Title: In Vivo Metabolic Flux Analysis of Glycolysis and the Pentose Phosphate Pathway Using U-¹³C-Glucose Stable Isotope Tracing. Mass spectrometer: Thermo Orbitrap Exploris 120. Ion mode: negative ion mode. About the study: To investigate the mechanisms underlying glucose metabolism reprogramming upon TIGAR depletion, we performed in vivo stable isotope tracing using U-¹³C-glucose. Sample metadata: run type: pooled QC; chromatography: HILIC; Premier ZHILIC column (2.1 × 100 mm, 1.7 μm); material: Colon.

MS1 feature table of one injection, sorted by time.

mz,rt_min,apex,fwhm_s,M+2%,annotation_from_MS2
1042.9409,6.02,5.6e5,3,-,
789.4436,6.02,4.7e5,4,-,
1043.4437,6.02,3.2e5,4,-,
466.0016,6.02,3.1e5,3,-,
1034.9535,6.03,2.8e6,4,22,
781.4555,6.03,1.1e6,4,-,
1035.4522,6.03,3.2e5,4,-,
535.9491,6.04,3.8e5,5,-,
528.4600,6.04,3.5e5,4,-,
800.4323,6.04,3.2e5,4,-,
711.0258,6.05,3.6e5,4,-,
543.9436,6.06,8.7e5,6,-,
625.9349,6.06,5.2e5,4,17,
787.9941,6.07,6.3e5,3,11,
519.0515,6.08,5.6e6,2,4,
445.0148,6.09,4.2e5,2,6,
621.0370,6.12,5.5e5,3,6,C17H23N2O19P2-
402.0107,6.17,2.1e6,4,3,
764.0490,6.24,1.1e6,3,6,
780.0226,6.24,4.4e5,3,14,
840.0397,6.24,3.0e5,3,11,
862.0230,6.24,2.9e5,3,11,
742.0673,6.24,8.2e6,3,7,
620.0194,6.24,4.7e6,3,5,
395.0874,6.24,1.3e6,5,4,
623.4987,6.25,2.9e5,3,-,
504.9428,6.26,1.3e6,4,3,
482.9607,6.27,3.2e7,3,4,
564.9511,6.27,1.8e6,4,18,
402.9944,6.27,1.5e6,4,3,
520.9167,6.27,7.3e5,4,9,
542.9271,6.27,7.1e5,3,7,
966.9281,6.27,5.4e5,2,10,
988.9014,6.27,5.2e5,2,23,
524.9168,6.27,4.1e5,3,55,
493.9454,6.28,6.6e5,3,-,
746.9164,6.28,2.8e5,2,-,
858.9471,6.30,3.0e5,3,13,
452.9291,6.31,4.7e5,3,5,
610.1123,6.31,3.1e5,4,12,
